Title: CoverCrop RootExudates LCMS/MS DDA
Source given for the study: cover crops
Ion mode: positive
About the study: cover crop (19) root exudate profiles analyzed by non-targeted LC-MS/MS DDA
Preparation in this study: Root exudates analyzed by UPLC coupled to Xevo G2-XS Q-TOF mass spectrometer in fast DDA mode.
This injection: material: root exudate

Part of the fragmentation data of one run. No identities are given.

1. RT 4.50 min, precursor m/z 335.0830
146.0613|100
129.0538|39
173.0449|23
146.0731|20
295.1542|19
135.0794|18
128.0510|18
215.0840|18
247.1386|18
273.1032|18
161.1046|17
193.0866|15
154.1033|15
263.1239|14

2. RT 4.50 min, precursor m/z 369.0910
175.0410|100
207.0704|81
147.0465|56
207.0614|30
119.0483|19
91.0636|15
198.0872|15
168.0883|13
119.0536|13
184.1413|13
127.0441|12
179.0798|12
91.0574|11
287.1289|11

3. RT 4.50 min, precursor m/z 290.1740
135.0820|100
208.1334|63
190.1255|48
201.0467|19
160.1098|19
134.0956|18
290.1774|17
107.0503|17
120.0782|15
147.1227|11
191.1153|11
155.0560|11
161.0733|11
175.0480|10

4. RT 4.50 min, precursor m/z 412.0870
114.0969|100
207.0653|88
130.0580|53
265.1075|52
114.0874|40
145.1017|38
96.0889|28
226.1905|26
149.0245|26
206.1633|25
395.1499|25
196.1761|25
120.0793|24
151.0797|24

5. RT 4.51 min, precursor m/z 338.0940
130.0654|100
160.0764|84
145.0541|23
158.0605|10
132.0460|10
117.0563|9
146.0598|9
131.0703|8
118.0647|4
161.0857|4
128.0531|4
158.0684|4
117.0626|3
204.0664|3

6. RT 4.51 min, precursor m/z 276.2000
194.1550|100
195.1581|10
136.1146|4
148.1132|4
159.1239|3

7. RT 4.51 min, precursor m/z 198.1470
183.1043|100
128.0613|66
115.0544|54
114.0122|53
152.0604|53
143.0864|50
153.0682|42
171.0881|36
127.0531|35
150.1287|33
94.0709|32
182.0995|31
116.9749|23
132.0527|23

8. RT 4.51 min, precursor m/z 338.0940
130.0654|100
160.0758|67
145.0527|20
117.0581|11
131.0703|8
158.0612|7
132.0437|6
128.0517|6
146.0623|6
196.0744|4
118.0636|4
169.0526|3
188.0692|3
274.1048|3

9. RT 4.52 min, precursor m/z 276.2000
194.1542|100
195.1592|10
148.1116|7
176.1438|5
108.0833|4
159.1177|3
137.0996|3

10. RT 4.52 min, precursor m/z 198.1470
183.1069|100
128.0594|76
184.0540|72
171.0811|59
152.0617|57
156.0798|52
108.0856|47
153.0725|46
182.0946|46
152.0690|42
115.0521|40
95.0921|40
129.0649|39
181.1022|39

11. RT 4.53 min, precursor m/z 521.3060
227.1756|100
295.1654|90
199.1889|59
199.1780|57
86.0965|23
182.0810|23
359.2437|18
521.2994|17
86.1032|17
277.1690|11
109.0283|11
355.1279|11
296.1675|9
182.0926|9

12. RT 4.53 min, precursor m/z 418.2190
84.0797|100
172.1119|95
84.0872|73
144.1051|71
185.0697|70
144.0983|63
288.1482|61
319.1479|50
418.2222|42
109.1059|35
270.1448|34
175.1243|30
130.0707|30
323.2829|29

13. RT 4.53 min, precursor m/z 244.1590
218.0968|100
217.0876|96
99.0468|71
111.0884|60
163.1140|47
180.1708|46
217.0979|42
198.1981|42
158.0965|38
130.1275|37
198.1870|35
130.1203|32
107.0891|30
181.1785|30

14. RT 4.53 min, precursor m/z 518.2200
235.1700|100
217.1581|18
236.1716|15
298.1826|5
518.2216|5
356.2224|4
393.8945|4
218.1749|4
127.0388|3
145.0554|3
114.0920|3

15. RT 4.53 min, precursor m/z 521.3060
227.1758|100
199.1812|81
295.1693|51
86.0975|30
199.1919|22
182.0806|21
359.2401|12
200.1818|11
136.0761|10
295.1831|10
228.1936|9
130.0526|9
340.2588|8
435.1626|7

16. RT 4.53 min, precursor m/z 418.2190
84.0798|100
144.1049|88
418.2235|54
172.1077|48
288.1356|47
205.1742|39
257.1035|37
284.1519|34
318.1582|24
154.1008|23
316.1615|23
368.2582|23
131.1268|22
389.1888|21

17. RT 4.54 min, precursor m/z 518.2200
235.1682|100
356.2193|41
217.1610|32
215.0849|13
271.1241|12
217.1753|11
281.0211|10
329.1788|10
288.1410|9
457.7580|9
186.0294|9
130.0546|8
467.3114|8
219.1388|8

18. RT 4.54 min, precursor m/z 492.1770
179.0501|100
162.0217|63
345.1474|55
167.1089|53
242.1215|37
327.1431|31
149.0972|27
233.0582|26
217.0911|25
233.0698|20
185.1208|17
130.0539|15
121.1005|14
346.1491|13

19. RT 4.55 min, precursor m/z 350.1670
286.1819|100
304.1896|56
120.0812|23
304.2005|16
235.0857|13
305.1971|12
189.0814|11
264.0515|10
268.1691|10
175.0376|10
130.0647|9
287.1784|9
309.1367|9
175.0441|8

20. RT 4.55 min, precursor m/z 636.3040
636.3128|100
174.0595|6
245.1915|5
146.0583|4
537.2536|4
574.2054|3
328.1883|3
175.1211|3
605.0431|3
322.1738|3
336.1121|3
300.0901|2
201.0596|2
458.1767|2

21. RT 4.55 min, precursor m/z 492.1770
179.0476|100
162.0238|88
167.1069|80
242.1228|52
345.1486|42
327.1427|28
149.0945|22
233.0665|20
116.0216|17
233.0559|17
224.1090|16
217.0896|14
144.0087|13
149.1017|12

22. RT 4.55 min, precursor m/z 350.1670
286.1830|100
304.1933|63
120.0811|17
268.1712|12
175.0371|11
287.1845|11
130.0674|11
144.0815|8
240.1720|7
207.0653|7
98.1026|6
209.2133|6
314.1708|6
105.0707|5

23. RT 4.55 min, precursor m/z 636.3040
636.3102|100
146.0632|17
444.1616|10
619.2687|10
110.0722|9
318.0887|8
574.1582|8
84.0480|8
566.3492|7
357.2094|7
541.5914|7
619.3366|7
308.0055|7
174.0635|6

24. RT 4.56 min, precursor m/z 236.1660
218.1914|100
207.0897|25
234.1255|21
219.1958|21
135.1205|14
162.1263|13
148.0230|11
134.0973|10
110.0656|10
161.1318|9
206.0815|8
105.0710|8
119.0765|8
119.0866|8

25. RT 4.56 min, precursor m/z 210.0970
195.1034|100
208.1158|29
194.0995|27
195.1175|25
132.0781|14
180.0853|10
132.0890|9
169.0758|8
182.1038|7
167.0790|7
196.1120|6
105.0692|6
117.0627|6
141.0678|6

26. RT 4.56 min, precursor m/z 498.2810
288.1482|100
84.0818|57
193.1657|49
211.1684|41
467.1351|41
144.1049|40
114.0940|26
135.1190|24
160.0799|21
288.1351|21
453.1020|21
296.0757|20
309.1212|18
207.0655|18

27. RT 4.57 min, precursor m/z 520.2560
358.2392|100
145.0493|28
130.0510|13
359.2410|11
270.1422|8
341.2385|8
211.1526|6
359.2568|6
449.3155|6
127.0399|6
263.1074|5
461.3037|5
196.0626|5
148.0652|5

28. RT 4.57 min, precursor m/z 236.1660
218.1913|100
161.1358|22
188.1977|21
119.0892|21
105.0709|16
195.0982|15
121.1009|14
160.0976|13
208.0949|12
111.0472|11
93.9903|11
91.0538|11
117.0702|10
145.1044|9

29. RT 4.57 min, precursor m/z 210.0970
195.1035|100
195.1128|33
194.0957|29
132.0805|18
181.0894|15
167.0780|15
149.0325|14
79.0602|13
105.0803|12
117.0581|11
208.1158|10
194.1076|10
208.1246|9
196.1122|9

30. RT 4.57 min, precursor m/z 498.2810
288.1432|100
84.0824|52
211.1681|38
408.2749|32
289.1543|29
270.1401|29
135.1202|24
144.1150|22
127.0432|21
193.1659|20
119.0932|20
309.1378|19
467.1295|19
169.0478|19

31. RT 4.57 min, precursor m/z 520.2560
358.2406|100
145.0461|21
359.2441|15
127.0408|10
274.0913|9
332.2840|8
160.0830|7
326.6547|7
145.0570|7
220.1245|6
196.0623|6
180.0760|5
148.0591|5
408.2697|5

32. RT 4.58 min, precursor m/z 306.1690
247.1331|100
288.1998|69
206.1163|58
188.1104|41
207.1058|31
270.1860|30
276.1179|24
289.1977|24
160.1074|23
162.1302|22
260.1426|22
291.1420|20
146.0970|19
123.0884|19

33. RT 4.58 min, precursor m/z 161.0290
144.0458|100
116.0493|61
105.0690|36
103.0561|29
77.0387|24
79.0558|23
131.0520|20
115.0571|17
103.0499|14
91.0577|14
128.0545|12
117.0672|11
146.0703|11
118.0620|10

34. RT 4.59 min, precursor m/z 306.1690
288.2019|100
247.1309|71
260.1508|54
276.1090|47
247.1402|44
171.0804|38
275.1098|33
188.1069|33
189.0956|29
120.0852|29
177.1261|29
270.1906|28
288.1034|28
230.0983|28

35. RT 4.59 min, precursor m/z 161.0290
144.0452|100
116.0521|63
105.0723|32
131.0523|17
89.0393|17
77.0397|13
117.0511|11
128.0612|10
117.0587|10
145.0621|10
145.0473|10
103.0590|9
127.0578|9
128.0680|8

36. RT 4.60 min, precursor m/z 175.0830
145.0656|100
142.0822|59
91.0529|47
145.0753|46
104.0483|46
141.0730|42
160.0836|39
160.0488|38
115.0560|33
142.0743|31
120.0985|29
105.0709|27
119.0863|26
104.0553|24

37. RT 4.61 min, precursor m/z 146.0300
128.0500|100
101.0414|28
91.0543|12
131.0740|8
115.0543|7
129.0525|6
77.0407|5
117.0674|5
105.0709|4
119.0851|4
103.0604|3

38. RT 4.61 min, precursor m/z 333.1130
258.1115|100
259.1202|49
260.1277|41
130.0667|18
257.1076|14
131.0679|12
154.0656|9
155.0654|7
155.0749|6
171.0943|6
245.1020|5
245.1153|5
244.1002|4
246.1046|4

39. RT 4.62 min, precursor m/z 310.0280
163.0267|100
191.0169|39
191.0259|34
239.0580|24
265.0362|14
146.0236|14
120.0208|13
112.1198|12
169.0385|11
228.0636|9
145.0391|7
164.0286|7
135.0810|6
195.0676|6

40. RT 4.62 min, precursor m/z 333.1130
258.1119|100
260.1256|39
259.1189|32
130.0649|16
155.0695|11
172.0989|11
131.0671|9
274.1261|8
257.1076|7
171.0943|7
287.1419|7
130.0716|6
246.1211|6
155.0804|5

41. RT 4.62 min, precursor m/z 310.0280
163.0303|100
191.0208|80
163.0215|61
146.0246|30
191.0296|25
239.0546|19
214.0457|14
213.0262|14
120.0124|13
112.1198|13
112.1138|12
164.0253|12
145.0388|9
251.0934|8

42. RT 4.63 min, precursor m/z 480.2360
301.1846|100
163.1526|81
187.1538|61
480.2396|61
123.1198|48
139.0832|47
205.1598|43
283.1705|38
318.1920|24
121.1074|24
131.0841|23
135.0810|21
262.1353|20
228.1630|20

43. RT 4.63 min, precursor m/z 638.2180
174.0566|100
192.0663|96
146.0614|84
303.1404|47
318.0977|42
638.2175|27
598.9866|23
345.1583|16
319.1051|14
336.1110|14
303.1269|13
620.2359|12
274.1304|12
231.0633|12

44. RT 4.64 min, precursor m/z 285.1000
144.0792|100
144.0906|50
258.1089|48
267.1279|33
133.0717|32
169.0741|28
257.0923|27
186.0918|25
196.0875|24
283.0922|22
111.0829|21
110.0603|21
139.0582|21
256.1122|20

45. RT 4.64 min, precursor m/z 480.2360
480.2341|100
301.1903|88
187.1477|62
163.1500|61
205.1602|51
318.2194|49
319.1129|36
318.2029|36
302.1876|33
186.0872|31
301.1761|30
436.2368|30
187.1631|26
375.2155|25

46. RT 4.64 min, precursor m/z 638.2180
146.0615|100
303.1352|76
174.0553|60
598.9724|49
192.0632|37
318.0979|35
175.0625|35
177.0420|27
629.3016|26
620.3298|24
107.0909|22
607.2047|22
602.2454|22
412.1991|20

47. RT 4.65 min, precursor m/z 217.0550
171.0807|100
128.0617|51
161.0960|45
157.0657|19
161.0598|18
133.0647|18
147.0791|17
131.0508|15
152.0614|14
127.0539|14
174.0694|14
153.0697|13
158.0717|13
146.0726|13

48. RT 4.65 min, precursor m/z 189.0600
174.0669|100
131.0498|92
145.0666|60
128.0619|59
107.0506|58
146.0723|39
160.0493|31
129.0658|30
115.0528|29
173.0595|27
127.0666|27
132.0558|25
105.0703|25
127.0554|23

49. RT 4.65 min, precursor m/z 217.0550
171.0816|100
128.0617|54
161.0968|52
133.0651|37
146.0725|31
107.0507|29
157.0639|25
160.0510|24
105.0702|20
152.0630|20
189.0921|20
174.0695|19
115.0555|18
147.0829|15

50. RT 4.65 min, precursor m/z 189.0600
128.0603|100
174.0685|86
146.0720|65
160.0560|57
160.1112|51
105.0713|50
145.0699|46
121.0919|42
129.0549|36
131.0551|36
107.0491|34
171.0832|34
91.0571|33
115.0592|30

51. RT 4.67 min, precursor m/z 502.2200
274.1298|100
70.0642|46
130.0855|44
256.1148|40
187.0598|26
256.1273|25
112.0785|20
128.0684|17
110.0591|15
238.1068|14
70.0713|10
257.1150|10
127.0412|9
145.0546|8

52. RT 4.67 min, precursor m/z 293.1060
279.1618|100
205.1262|31
130.0704|29
262.1152|26
70.0670|24
135.0822|22
205.1157|22
112.1143|21
278.1513|19
259.1841|18
177.1129|17
81.0398|15
176.1160|15
275.0801|15

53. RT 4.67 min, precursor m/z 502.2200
274.1304|100
70.0656|62
256.1189|57
130.0865|44
238.1109|36
128.0737|23
127.0397|13
110.0625|13
112.0784|12
256.1042|10
112.0900|10
385.6954|9
257.1193|8
145.0489|8

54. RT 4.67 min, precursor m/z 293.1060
279.1590|100
279.1704|66
112.1136|49
278.1605|32
196.0921|32
205.1147|28
125.0063|27
145.1064|27
277.1543|27
114.0995|27
222.0989|27
234.0993|27
235.1292|25
250.0948|25

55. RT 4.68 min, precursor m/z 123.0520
77.0382|100
107.0584|51
79.0569|42
107.0462|39
105.0761|30
80.0596|20
79.0492|16
94.0855|15
108.0531|14
103.0574|13
67.0558|13
91.0573|13
69.0355|12
108.0601|10

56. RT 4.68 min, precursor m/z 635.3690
133.0875|100
89.0601|46
89.0655|20
177.1135|19
398.2819|14
172.0527|11
635.3771|11
433.1418|9
546.7432|9
131.0701|8
267.1865|7
99.0401|7
353.0989|7
265.1744|6

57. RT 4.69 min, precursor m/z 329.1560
214.1236|100
284.1208|94
312.1964|83
271.1219|32
251.1351|30
95.0920|27
117.0704|25
146.0613|24
315.1813|19
118.0685|18
221.1881|18
284.1402|16
199.1039|16
298.0604|15

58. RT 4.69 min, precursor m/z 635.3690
133.0874|100
89.0592|77
462.1732|22
618.3259|20
177.1117|19
438.2183|16
84.0474|14
120.0826|14
525.1668|14
432.1227|14
135.0860|13
226.1194|13
473.1635|13
410.2475|12

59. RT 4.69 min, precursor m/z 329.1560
284.1175|100
214.1235|63
284.2015|61
312.1991|53
227.1113|38
135.0807|36
230.0795|32
155.0937|31
284.1939|26
200.1258|26
187.1152|25
214.1343|23
114.0999|22
129.1184|22

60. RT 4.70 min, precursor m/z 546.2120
114.0563|100
300.1104|96
174.0785|54
318.1205|50
145.0494|34
127.0407|24
187.0652|20
172.0586|20
154.0623|18
174.0860|17
374.7713|16
503.2296|15
129.0582|15
251.0166|14
